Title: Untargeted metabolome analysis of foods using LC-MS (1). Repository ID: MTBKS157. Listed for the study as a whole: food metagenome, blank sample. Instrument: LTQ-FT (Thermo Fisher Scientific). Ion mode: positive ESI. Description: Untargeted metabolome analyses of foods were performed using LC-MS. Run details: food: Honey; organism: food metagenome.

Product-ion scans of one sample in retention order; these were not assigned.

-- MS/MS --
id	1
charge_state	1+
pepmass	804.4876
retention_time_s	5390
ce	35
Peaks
productMz: 788.3430; I: 100
productMz: 787.4234; I: 71
productMz: 684.4419; I: 23
productMz: 374.3255; I: 8
productMz: 683.1777; I: 7
productMz: 683.8369; I: 6
productMz: 593.4225; I: 5
productMz: 373.2405; I: 5
productMz: 638.2933; I: 4
productMz: 330.3320; I: 4

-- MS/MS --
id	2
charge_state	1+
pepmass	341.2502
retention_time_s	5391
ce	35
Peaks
productMz: 323.2654; I: 100
productMz: 247.2763; I: 9
productMz: 142.9343; I: 4
productMz: 187.0415; I: 3
productMz: 211.1463; I: 3
productMz: 281.3190; I: 3
productMz: 117.0960; I: 3

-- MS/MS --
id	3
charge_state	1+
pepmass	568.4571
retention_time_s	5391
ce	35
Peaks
productMz: 551.2211; I: 100
productMz: 550.4667; I: 55
productMz: 328.3922; I: 52
productMz: 464.0593; I: 40
productMz: 189.0156; I: 39
productMz: 447.0536; I: 32
productMz: 226.1699; I: 19
productMz: 505.2983; I: 16
productMz: 522.4390; I: 12
productMz: 371.0421; I: 7

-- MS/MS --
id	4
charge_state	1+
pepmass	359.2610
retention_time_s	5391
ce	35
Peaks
productMz: 341.2302; I: 100
productMz: 251.1898; I: 36
productMz: 265.2780; I: 10
productMz: 247.1813; I: 5
productMz: 315.3532; I: 3
productMz: 187.0210; I: 3

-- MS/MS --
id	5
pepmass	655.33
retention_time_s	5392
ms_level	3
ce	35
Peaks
productMz: 551.1993; I: 100
productMz: 463.3765; I: 36
productMz: 567.4252; I: 26
productMz: 311.2981; I: 25
productMz: 447.3207; I: 24
productMz: 251.3184; I: 21
productMz: 373.3606; I: 20
productMz: 417.3115; I: 15
productMz: 445.2205; I: 15
productMz: 249.1834; I: 10

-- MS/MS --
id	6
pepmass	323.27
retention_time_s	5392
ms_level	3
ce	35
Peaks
productMz: 305.2982; I: 100
productMz: 183.0999; I: 65
productMz: 169.1209; I: 62
productMz: 295.2618; I: 28
productMz: 247.2871; I: 22
productMz: 287.3487; I: 16
productMz: 155.2033; I: 14
productMz: 245.2247; I: 14
productMz: 205.1872; I: 13
productMz: 156.9896; I: 13

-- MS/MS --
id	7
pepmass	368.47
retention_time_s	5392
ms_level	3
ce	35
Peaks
productMz: 311.4252; I: 100

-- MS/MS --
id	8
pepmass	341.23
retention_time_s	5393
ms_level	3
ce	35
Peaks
productMz: 251.2518; I: 100
productMz: 233.2100; I: 73
productMz: 323.2943; I: 50
productMz: 247.3602; I: 28
productMz: 135.2437; I: 28
productMz: 172.9722; I: 21
productMz: 121.0001; I: 20
productMz: 163.2818; I: 17
productMz: 223.8514; I: 15
productMz: 169.4071; I: 15

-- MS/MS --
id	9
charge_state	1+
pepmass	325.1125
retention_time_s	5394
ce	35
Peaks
productMz: 288.8875; I: 100
productMz: 269.2705; I: 78
productMz: 268.1924; I: 59
productMz: 307.1490; I: 29
productMz: 270.9409; I: 26
productMz: 162.8826; I: 12
productMz: 252.9928; I: 7
productMz: 258.8110; I: 7
productMz: 241.1023; I: 3

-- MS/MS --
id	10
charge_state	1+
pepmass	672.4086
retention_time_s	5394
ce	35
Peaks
productMz: 655.3256; I: 100
productMz: 551.3745; I: 12
productMz: 549.2651; I: 6
productMz: 373.2080; I: 4
productMz: 417.0575; I: 4

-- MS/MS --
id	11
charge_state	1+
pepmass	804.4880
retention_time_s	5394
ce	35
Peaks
productMz: 788.3049; I: 100
productMz: 787.3544; I: 26
productMz: 684.1659; I: 13
productMz: 296.2378; I: 9
productMz: 700.1588; I: 8
productMz: 372.3283; I: 6
productMz: 640.6011; I: 6
productMz: 567.5410; I: 6
productMz: 402.2943; I: 5
productMz: 374.1642; I: 5

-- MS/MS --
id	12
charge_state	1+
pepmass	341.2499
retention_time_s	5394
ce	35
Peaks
productMz: 323.2417; I: 100
productMz: 247.3131; I: 5
productMz: 305.3795; I: 4
productMz: 173.0859; I: 4
productMz: 187.1305; I: 4
productMz: 121.0348; I: 4

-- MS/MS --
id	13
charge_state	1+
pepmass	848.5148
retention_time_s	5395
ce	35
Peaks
productMz: 831.3830; I: 100
productMz: 727.3585; I: 44
productMz: 251.0670; I: 17
productMz: 812.1008; I: 15
productMz: 271.0067; I: 13
productMz: 416.9531; I: 12
productMz: 569.6370; I: 11
productMz: 445.0266; I: 10
productMz: 312.9302; I: 9
productMz: 551.5679; I: 8

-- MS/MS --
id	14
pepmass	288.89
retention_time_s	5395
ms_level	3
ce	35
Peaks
productMz: 270.8447; I: 100
productMz: 253.1498; I: 71
productMz: 126.9023; I: 61
productMz: 211.2172; I: 60
productMz: 222.9520; I: 59
productMz: 133.1959; I: 49

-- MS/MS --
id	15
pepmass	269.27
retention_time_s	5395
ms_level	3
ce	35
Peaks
productMz: 213.1409; I: 100
productMz: 212.0538; I: 14
productMz: 253.1749; I: 12
productMz: 119.9195; I: 3

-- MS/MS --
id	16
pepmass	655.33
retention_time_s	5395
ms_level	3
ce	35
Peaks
productMz: 551.1961; I: 100
productMz: 373.1812; I: 38
productMz: 225.2155; I: 13
productMz: 447.1862; I: 9
productMz: 611.2112; I: 8
productMz: 216.2407; I: 8
productMz: 506.9977; I: 7
productMz: 463.1074; I: 7
productMz: 309.0699; I: 6
productMz: 417.2872; I: 6

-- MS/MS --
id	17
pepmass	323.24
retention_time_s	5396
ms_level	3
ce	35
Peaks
productMz: 305.2070; I: 100
productMz: 183.1104; I: 59
productMz: 169.1043; I: 43
productMz: 287.3145; I: 34
productMz: 295.2548; I: 34
productMz: 197.1917; I: 32
productMz: 155.1374; I: 14
productMz: 245.3266; I: 13
productMz: 277.3442; I: 13
productMz: 118.8726; I: 12

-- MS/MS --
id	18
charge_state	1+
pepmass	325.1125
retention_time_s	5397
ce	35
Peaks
productMz: 268.1314; I: 100
productMz: 288.8565; I: 59
productMz: 269.2325; I: 56
productMz: 307.1050; I: 20
productMz: 258.7631; I: 13
productMz: 271.0598; I: 13
productMz: 162.9428; I: 8
productMz: 144.9459; I: 4
productMz: 212.1538; I: 4
productMz: 247.1433; I: 3

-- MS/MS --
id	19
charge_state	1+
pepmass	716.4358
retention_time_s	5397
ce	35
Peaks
productMz: 699.2070; I: 100
productMz: 595.3100; I: 14
productMz: 353.1123; I: 7
productMz: 699.9864; I: 4
productMz: 701.7744; I: 4
productMz: 444.2572; I: 3
productMz: 428.9924; I: 3
productMz: 611.3361; I: 3

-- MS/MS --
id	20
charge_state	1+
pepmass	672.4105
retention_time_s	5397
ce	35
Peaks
productMz: 655.2675; I: 100
productMz: 551.3650; I: 12
productMz: 567.3060; I: 4

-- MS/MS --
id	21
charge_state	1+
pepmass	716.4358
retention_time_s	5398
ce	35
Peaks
productMz: 700.2593; I: 100
productMz: 699.2095; I: 98
productMz: 595.0362; I: 18
productMz: 596.2787; I: 9
productMz: 313.1024; I: 7
productMz: 612.3842; I: 6
productMz: 484.2193; I: 6
productMz: 508.3695; I: 6
productMz: 681.0908; I: 5
productMz: 549.7653; I: 4

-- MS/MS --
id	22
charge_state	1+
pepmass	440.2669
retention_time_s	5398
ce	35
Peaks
productMz: 422.2052; I: 100
productMz: 404.0401; I: 43
productMz: 409.1411; I: 35
productMz: 394.2930; I: 22
productMz: 346.1963; I: 19
productMz: 160.9989; I: 18
productMz: 376.0866; I: 17
productMz: 323.1916; I: 16
productMz: 165.9625; I: 16
productMz: 148.8493; I: 15

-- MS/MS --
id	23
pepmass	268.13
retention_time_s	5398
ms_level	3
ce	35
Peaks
productMz: 212.1738; I: 100
productMz: 184.0346; I: 12

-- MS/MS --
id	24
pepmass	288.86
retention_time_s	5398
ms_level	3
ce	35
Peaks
productMz: 171.0389; I: 100

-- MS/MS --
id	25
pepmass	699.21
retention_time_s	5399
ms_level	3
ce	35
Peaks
productMz: 595.2038; I: 100
productMz: 373.2318; I: 68
productMz: 417.5490; I: 25
productMz: 637.4100; I: 25
productMz: 655.4669; I: 20
productMz: 311.1918; I: 18
productMz: 225.0939; I: 15
productMz: 550.9876; I: 15
productMz: 250.8613; I: 14
productMz: 249.2658; I: 13

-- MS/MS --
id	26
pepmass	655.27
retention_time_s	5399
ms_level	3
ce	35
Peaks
productMz: 551.2620; I: 100
productMz: 295.0775; I: 18
productMz: 636.9188; I: 18
productMz: 315.2592; I: 17
productMz: 373.3683; I: 15
productMz: 269.0612; I: 14
productMz: 249.1784; I: 14
productMz: 549.0356; I: 13
productMz: 507.2952; I: 11
productMz: 430.0480; I: 11

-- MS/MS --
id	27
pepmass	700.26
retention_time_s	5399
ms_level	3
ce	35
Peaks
productMz: 596.4045; I: 100
productMz: 595.4014; I: 65
productMz: 656.2554; I: 55
productMz: 594.5336; I: 51
productMz: 402.7754; I: 20
productMz: 374.3572; I: 20
productMz: 508.1763; I: 20
productMz: 295.1168; I: 18
productMz: 268.1921; I: 17
productMz: 265.1253; I: 16

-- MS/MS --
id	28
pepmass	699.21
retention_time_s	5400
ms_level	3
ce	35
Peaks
productMz: 595.3707; I: 100
productMz: 373.3297; I: 54
productMz: 507.2820; I: 28
productMz: 313.0889; I: 23
productMz: 251.1937; I: 17
productMz: 611.3022; I: 17
productMz: 225.2104; I: 13
productMz: 489.2363; I: 13
productMz: 670.6391; I: 13
productMz: 401.2080; I: 9

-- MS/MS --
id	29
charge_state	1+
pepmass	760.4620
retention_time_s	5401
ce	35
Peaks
productMz: 743.3381; I: 100
productMz: 639.2650; I: 10
productMz: 327.3253; I: 4
productMz: 357.2966; I: 4
productMz: 698.9797; I: 4
productMz: 355.4155; I: 3
productMz: 309.2147; I: 3
productMz: 507.2497; I: 3
productMz: 548.8003; I: 3
productMz: 220.7846; I: 3

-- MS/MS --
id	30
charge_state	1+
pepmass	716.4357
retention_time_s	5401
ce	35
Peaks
productMz: 699.2538; I: 100
productMz: 595.3069; I: 14
productMz: 373.1335; I: 5
productMz: 611.4349; I: 4
productMz: 417.1871; I: 4
